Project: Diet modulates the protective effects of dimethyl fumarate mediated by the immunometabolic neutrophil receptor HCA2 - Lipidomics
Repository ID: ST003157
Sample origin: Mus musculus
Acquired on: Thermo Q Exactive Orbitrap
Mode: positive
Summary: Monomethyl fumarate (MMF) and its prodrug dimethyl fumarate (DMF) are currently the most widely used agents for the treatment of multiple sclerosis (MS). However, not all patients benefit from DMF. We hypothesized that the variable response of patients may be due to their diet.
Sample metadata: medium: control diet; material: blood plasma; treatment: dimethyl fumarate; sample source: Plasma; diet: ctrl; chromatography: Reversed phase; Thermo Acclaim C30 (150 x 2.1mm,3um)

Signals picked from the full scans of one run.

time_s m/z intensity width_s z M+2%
224 558.350 1.3e6 13 1 -
224 694.463 1.0e6 16 2 -
224 583.321 9.4e5 11 - -
224 601.331 9.0e5 11 - -
224 471.282 8.5e5 11 - -
224 556.395 5.9e5 11 - -
224 369.382 4.7e5 11 - -
224 729.976 4.6e5 22 2 -
224 1106.648 4.5e5 27 - -
224 1062.620 3.3e5 17 - -
226 554.173 5.0e6 7 1 31
226 371.099 4.4e6 9 1 -
226 355.068 2.1e6 9 - -
226 672.449 5.5e5 23 - -
226 299.256 3.7e5 15 - -
226 900.237 3.3e5 12 - -
226 826.862 2.6e5 9 - -
229 574.384 6.5e5 17 - -
229 856.211 4.0e5 17 3 -
231 650.436 3.6e6 11 1 -
231 1139.536 2.8e6 19 1 -
231 428.371 2.7e6 11 1 -
231 1041.681 1.9e6 21 1 -
231 1161.519 1.4e6 8 - -
231 891.351 1.2e6 25 1 -
231 1082.760 1.0e6 8 - -
231 615.342 9.0e5 8 - -
231 1206.690 8.4e5 8 - -
231 682.326 7.2e5 8 - -
231 1033.716 6.1e5 11 - -
231 899.903 5.1e5 14 - -
231 870.887 5.0e5 11 3 -
231 841.870 4.7e5 14 - -
231 583.417 4.2e5 8 - -
231 604.310 2.7e5 8 - -
233 562.324 8.5e6 25 - -
233 1137.699 7.6e6 22 1 -
233 1127.669 1.4e6 22 - -
233 896.572 1.0e6 8 - -
233 842.025 9.6e5 23 - -
